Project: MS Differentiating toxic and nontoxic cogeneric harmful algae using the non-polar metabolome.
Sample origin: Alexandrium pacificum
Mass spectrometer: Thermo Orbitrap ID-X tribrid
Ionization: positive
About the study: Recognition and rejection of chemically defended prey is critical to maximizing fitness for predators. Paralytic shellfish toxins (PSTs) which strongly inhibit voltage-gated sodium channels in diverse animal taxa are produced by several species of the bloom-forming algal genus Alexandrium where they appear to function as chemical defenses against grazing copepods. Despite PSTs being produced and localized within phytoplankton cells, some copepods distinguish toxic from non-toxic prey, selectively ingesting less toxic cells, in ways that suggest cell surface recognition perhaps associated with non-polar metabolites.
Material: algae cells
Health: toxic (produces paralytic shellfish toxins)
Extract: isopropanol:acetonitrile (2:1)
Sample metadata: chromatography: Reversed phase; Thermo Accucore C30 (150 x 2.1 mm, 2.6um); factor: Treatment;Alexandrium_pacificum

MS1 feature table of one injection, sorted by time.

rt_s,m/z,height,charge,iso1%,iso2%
527,1121.951,9.8e5,-,-,-
527,1070.932,6.6e5,1,91,-
528,1416.159,1.4e6,1,84,49
528,1173.903,1.1e6,1,89,37
528,860.807,6.8e5,1,55,19
528,1215.026,5.7e5,1,76,-
528,1239.026,6.9e5,1,78,-
528,1220.979,6.5e5,1,74,37
529,1000.833,2.3e6,1,68,-
529,1253.042,5.2e5,-,-,-
530,926.817,3.1e6,1,67,18
530,1149.903,8.7e5,1,93,-
530,970.880,7.6e5,1,69,-
530,905.757,6.8e5,1,69,-
530,984.896,6.1e5,1,69,23
532,904.833,2.3e6,1,58,13
532,1735.569,1.4e6,1,122,71
532,952.869,1.6e6,1,64,20
532,1714.509,1.3e6,1,144,65
532,908.807,1.1e6,1,58,-
532,887.746,1.1e6,1,72,23
532,966.885,9.9e5,1,57,28
532,903.812,6.6e5,1,54,-
532,932.864,6.6e5,1,67,-
532,909.867,6.2e5,-,-,-
532,1222.994,5.6e5,1,104,44
532,1741.559,5.5e5,-,-,-
533,778.765,1.2e6,1,52,11
533,577.519,9.8e5,1,56,-
533,1742.563,9.5e5,1,59,23
533,902.854,8.7e5,1,59,-
533,1715.544,7.9e5,1,119,72
533,848.844,7.4e5,1,59,-
533,1666.532,5.8e5,1,46,-
533,1688.494,1.9e6,1,95,63
533,892.833,6.6e5,1,60,-
533,871.716,5.2e5,1,57,-
534,1657.523,1.8e6,1,116,58
534,879.821,1.4e6,1,36,-
534,906.849,1.1e6,1,64,-
534,551.503,8.4e5,-,-,-
534,1662.477,5.4e5,1,150,69
534,1294.880,5.4e5,1,42,-
534,962.854,1.7e6,1,60,15
535,829.726,2.7e6,1,60,17
535,1096.948,1.1e6,1,68,35
535,1770.593,7.6e5,1,43,-
535,1503.314,5.9e5,1,46,-
535,1497.355,5.6e5,1,108,-
536,908.864,3.1e6,1,70,22
536,1311.172,1.1e6,1,128,48
536,956.901,1.0e6,1,64,23
536,1123.958,6.1e5,-,-,-
536,902.817,2.2e6,1,53,-
536,1026.849,1.5e6,1,66,-
536,941.793,1.4e6,1,53,20
536,1006.916,1.4e6,1,65,31
536,891.778,7.1e5,1,59,-
536,970.916,5.8e5,1,81,-
537,1002.849,2.3e6,1,72,26
537,910.822,1.2e6,-,-,-
537,664.603,9.0e5,1,58,-
537,1020.932,8.6e5,1,87,34
537,1122.955,1.7e6,-,-,-
537,1125.903,1.6e6,1,77,35
538,1205.042,5.8e5,1,108,40
538,830.796,5.4e5,1,53,17
538,978.864,1.1e6,1,79,24
538,1191.026,8.0e5,1,101,38
538,1199.993,6.9e5,1,43,-
539,926.817,3.5e6,1,63,21
539,1068.917,1.1e6,1,78,-
539,1241.042,1.1e6,1,96,37
539,1255.057,7.8e5,1,91,38
539,1175.919,2.7e6,1,76,32
539,1020.917,5.3e5,1,74,-
540,804.781,2.3e6,1,54,-
540,874.859,1.5e6,1,65,20
540,888.874,1.1e6,1,60,22
541,809.736,7.4e5,1,58,17
541,878.796,6.0e5,1,70,24
542,1156.927,2.5e6,1,86,35
542,742.650,7.5e5,1,64,19
542,413.266,1.6e6,-,-,-
543,884.807,9.8e5,1,62,-
543,1217.042,5.6e5,1,87,-
543,1151.919,1.1e6,1,82,31
543,1099.888,7.3e5,-,-,-
544,1201.934,1.5e6,1,80,45
544,1267.057,6.8e5,1,100,-
544,1146.964,3.6e6,1,83,-
544,1094.932,1.8e6,1,83,-
544,938.854,6.4e5,1,53,16
545,1028.864,3.4e6,1,80,31
545,928.833,1.6e6,1,54,8
545,983.804,1.4e6,1,70,26
545,1062.942,7.3e5,1,93,31
545,982.916,6.6e5,1,64,28
545,912.838,3.7e6,1,65,20
545,864.802,1.0e6,1,60,20
545,1048.927,9.2e5,1,75,32
545,996.932,6.2e5,1,65,23
545,1584.218,5.7e5,1,103,60
545,917.793,5.4e5,1,85,34
546,972.895,3.2e6,1,74,28
546,907.773,3.1e6,1,69,21
546,1036.927,2.9e6,1,78,28
546,986.911,2.6e6,1,63,30
547,1022.911,3.7e6,1,70,29
547,1072.947,7.4e5,1,72,36
547,930.849,5.3e5,1,81,29
547,1098.954,6.7e5,-,-,-
548,1172.979,2.9e6,1,80,-
548,808.776,1.3e6,1,62,15
548,1159.961,6.9e5,1,48,15
548,1046.932,5.9e5,1,66,19
548,1158.958,5.8e5,-,-,-
548,1223.998,2.0e6,1,50,-
548,866.854,8.0e5,1,62,24
548,1044.917,7.1e5,1,68,-
548,1072.944,5.8e5,-,-,-
548,932.901,5.7e5,1,56,-
549,862.823,1.9e6,1,57,17
549,852.838,9.8e5,1,59,19
549,926.818,9.5e5,1,64,-
549,1177.935,8.0e5,1,86,40
549,787.715,1.2e6,1,56,22
550,836.807,2.6e6,1,60,17
550,1150.986,1.0e6,1,25,6
550,906.885,7.3e5,1,80,24
550,920.901,5.5e5,1,85,28
550,1096.948,2.9e6,1,82,-
550,1070.932,1.6e6,1,75,-
550,1153.934,1.0e6,1,80,31
550,1101.903,1.0e6,1,75,-
550,1167.026,7.2e5,1,62,-
550,841.762,6.9e5,1,51,17
550,1009.820,6.5e5,1,62,31
550,1227.950,6.5e5,1,86,-
551,1075.888,5.7e5,-,-,-
552,834.791,2.6e6,1,56,-
552,1059.835,7.6e5,1,74,31
553,888.838,1.7e6,1,63,18
553,301.141,5.9e5,1,21,-
554,1222.995,2.4e6,-,-,-
554,1500.253,1.1e6,1,96,50
554,761.621,6.1e5,1,59,24
555,954.849,1.2e6,1,72,-
555,1249.011,6.5e5,1,89,37
557,1617.450,8.7e5,1,105,57
557,928.833,4.0e6,1,72,19
557,808.776,1.6e6,1,56,15
557,910.822,7.5e5,1,55,33
557,934.880,6.6e5,1,56,-
558,1739.601,1.0e6,1,136,73
558,1080.896,2.9e6,1,71,27
558,906.849,1.0e6,1,70,18
558,1098.962,9.4e5,-,-,-
558,1159.000,7.2e5,1,85,36
559,922.880,2.3e6,1,66,22
559,857.757,1.6e6,1,56,19
559,1032.911,1.3e6,1,88,24
559,458.420,8.9e5,-,-,-
559,936.896,1.5e6,1,72,25
559,1127.919,1.2e6,1,81,-
560,1048.948,2.5e6,1,66,26
560,1074.963,1.3e6,1,75,96
560,938.854,8.2e5,1,57,31
560,876.875,7.0e5,-,-,-
560,890.890,6.2e5,1,69,19
560,1090.990,6.2e5,1,102,40
560,1053.903,5.9e5,1,92,45
560,464.373,5.5e5,-,-,-
560,794.681,3.8e6,1,52,15
560,1148.979,3.2e6,1,80,-
560,806.796,1.6e6,1,52,20
560,962.854,1.3e6,1,66,16
560,706.650,1.1e6,1,44,14
560,974.911,9.8e5,1,69,31
560,988.927,7.4e5,1,66,32
560,877.878,6.8e5,-,-,-
561,1395.266,1.2e6,1,103,55
561,909.788,8.4e5,1,60,23
562,1016.901,6.8e5,1,77,36
562,1184.958,2.2e6,1,80,40
562,1193.042,8.2e5,1,88,-
562,1207.058,6.9e5,1,81,-
562,1251.026,6.4e5,1,110,-
563,1175.998,1.1e6,-,-,-
563,1185.016,8.4e5,1,91,37
563,1100.979,2.5e6,1,75,30
563,1105.935,6.6e5,1,63,-
564,940.869,3.3e6,1,62,28
564,1174.994,1.3e6,-,-,-
564,1195.057,1.2e6,1,86,31
565,1006.880,3.1e6,1,78,30
565,1072.948,2.1e6,1,82,-
565,1129.934,1.7e6,1,76,24
565,1209.073,9.2e5,1,71,34
565,1098.964,2.1e6,1,84,-
565,1000.927,1.5e6,1,73,-
565,1203.026,1.1e6,1,78,40
565,1014.943,1.1e6,1,87,-
565,1064.958,1.0e6,1,63,21
565,935.804,9.6e5,1,57,22
565,985.819,8.8e5,1,84,31
565,1181.966,7.5e5,1,89,-
565,841.762,6.7e5,1,68,-
566,954.849,3.7e6,1,60,20
566,906.885,1.3e6,1,51,23
566,1050.942,1.1e6,1,72,29
566,960.932,1.1e6,1,65,25
566,974.948,9.3e5,1,60,24
566,920.901,7.1e5,1,82,20
566,537.524,6.6e5,1,28,-
566,1247.089,5.3e5,1,84,-
566,895.809,5.2e5,1,80,13
566,880.869,1.5e6,1,54,22
566,894.885,1.2e6,1,69,23
566,815.747,1.2e6,1,41,12
566,934.916,1.1e6,1,67,23
566,1303.058,8.2e5,1,79,44
567,948.932,8.5e5,1,72,31
568,1235.089,7.0e5,1,94,36
568,1155.950,1.2e6,1,92,38
568,1221.073,9.8e5,1,76,32
568,750.559,6.1e5,-,-,-
569,1126.994,2.0e6,-,-,-
569,1026.943,7.8e5,1,67,-
569,961.820,5.5e5,1,82,-
570,990.942,3.9e6,1,70,28
570,1102.995,3.4e6,1,82,30
570,911.804,2.6e6,1,66,20
570,1174.077,6.5e5,1,32,-
570,1040.958,5.7e5,1,65,-
570,1076.979,3.7e6,1,76,-
570,806.796,3.0e6,1,58,19
570,1048.948,1.2e6,1,63,-
570,1022.932,8.7e5,1,63,21
570,1147.058,6.1e5,1,74,48
570,1081.935,6.0e5,1,83,29
570,1173.073,5.4e5,-,-,-
571,950.911,1.4e6,1,69,27
571,964.927,1.0e6,1,73,27
571,1074.963,7.3e5,-,-,-
571,885.788,5.5e5,1,61,-
572,982.880,3.1e6,1,76,27
572,1319.234,2.9e6,1,96,47
572,770.681,2.8e6,1,54,15
572,1359.266,1.1e6,1,111,59
572,1421.282,7.4e5,1,138,65
573,1179.025,2.3e6,1,73,33
573,1129.010,2.2e6,1,81,33
573,1307.234,9.0e5,1,108,52
573,668.634,8.0e5,1,51,-
573,836.728,3.1e6,1,65,19
573,1293.219,2.7e6,1,103,42
573,371.316,1.6e6,1,24,-
573,369.352,1.3e6,1,27,-
573,279.159,1.3e6,-,-,-
573,1333.250,6.1e5,1,117,50
574,1100.979,3.0e6,1,74,-
574,338.342,8.4e5,-,-,-
574,1917.803,5.3e5,1,135,-
574,1267.203,1.5e6,1,101,61
575,984.895,1.4e6,1,70,16
575,1105.993,5.3e5,1,32,-
575,1028.958,2.9e6,1,76,25
575,1078.974,2.9e6,1,87,29
575,1092.989,2.4e6,1,88,30
575,1013.851,2.1e6,1,64,25
575,1042.974,1.9e6,1,83,32
575,963.835,1.4e6,1,78,28
575,1119.005,5.2e5,1,71,30
576,838.822,3.0e6,1,60,19
576,892.869,1.1e6,1,78,19
576,908.901,6.7e5,1,63,18
576,1060.927,5.3e5,1,105,29
578,1105.010,2.6e6,1,78,30
578,1131.026,2.6e6,1,78,32
578,1076.979,1.5e6,1,77,-
578,1050.964,6.8e5,1,72,25
578,1011.915,5.4e5,-,-,-
579,886.838,1.0e6,1,75,21
579,1102.995,8.1e5,-,-,-
580,1004.958,2.2e6,1,85,28
580,1018.974,1.7e6,1,73,23
580,939.835,1.4e6,1,62,23
580,978.943,1.1e6,1,58,21
580,992.958,8.4e5,1,63,23
580,994.916,6.6e5,1,73,-
580,913.820,5.9e5,1,64,23
581,1241.021,1.5e6,1,92,43
581,1030.974,6.5e5,1,72,25
582,1403.328,2.2e6,1,102,54
583,1036.927,6.8e5,1,78,30
584,996.932,2.5e6,1,69,26
584,1377.313,1.9e6,1,106,49
584,1360.286,6.3e5,1,78,47
585,1088.958,1.4e6,1,83,31
585,1334.270,1.4e6,1,95,43
585,1133.042,1.2e6,1,79,33
585,866.854,1.5e6,1,59,15
585,1105.010,1.2e6,1,73,23
585,1351.297,1.0e6,1,106,57
585,920.901,5.3e5,1,68,27
587,1261.120,5.2e5,1,97,53
587,988.927,8.1e5,1,46,21
588,1032.989,2.7e6,1,71,26
588,1047.005,1.8e6,1,78,31
588,967.866,1.7e6,1,67,26
589,936.896,2.7e6,1,67,23
595,1119.020,2.1e6,1,83,37
596,448.327,5.3e5,-,-,-
664,493.408,1.5e6,-,-,-
684,413.266,3.4e6,-,-,-
701,414.270,9.6e5,-,-,-
701,393.297,5.6e5,-,-,-
702,800.604,8.7e5,-,-,-
703,301.141,1.5e6,-,-,-
705,800.604,4.2e6,1,53,15
705,814.620,4.1e6,1,57,15
705,922.786,2.3e6,1,67,17
705,868.739,2.1e6,1,65,-
705,918.755,2.1e6,1,60,-
705,968.770,1.9e6,1,69,-
705,894.755,1.6e6,1,58,-
705,822.755,1.5e6,1,54,-
705,896.770,1.5e6,1,73,-
705,876.802,1.4e6,1,57,-
705,846.755,1.3e6,1,58,-
705,818.724,1.2e6,1,53,12
705,850.786,1.2e6,1,65,-
705,872.771,1.2e6,1,58,-
705,848.771,1.1e6,1,65,-
705,890.724,1.0e6,1,59,-
705,658.541,9.9e5,1,43,-
705,912.729,9.3e5,1,62,65
705,730.541,8.3e5,1,50,-
705,916.739,7.8e5,-,-,-
705,874.786,7.6e5,1,61,-
705,844.739,7.1e5,-,-,-
705,699.596,7.1e5,1,39,-
705,840.708,7.1e5,-,-,-
705,942.755,6.8e5,1,65,-
705,700.628,6.6e5,1,47,-
705,786.589,6.6e5,-,-,-
705,794.724,6.3e5,1,58,-
705,940.739,6.1e5,1,70,-
705,630.510,6.0e5,-,-,-
705,888.708,6.0e5,-,-,-
705,872.604,5.9e5,-,-,-
705,886.620,5.9e5,-,-,-
705,926.745,5.7e5,1,54,-
705,362.926,1.4e6,1,4,-
705,158.964,6.6e5,-,-,-
706,226.951,2.1e6,1,3,-
706,430.914,1.8e6,-,-,-
706,702.864,1.4e6,1,10,3
706,498.901,1.2e6,-,-,-
706,566.889,1.2e6,1,13,3
706,634.876,1.2e6,1,8,3
706,770.851,9.7e5,1,16,-
706,906.826,8.8e5,1,19,-
706,838.838,7.2e5,1,16,-
706,974.813,5.4e5,1,18,7
712,800.604,1.4e6,1,53,13
712,814.619,7.8e5,-,-,-
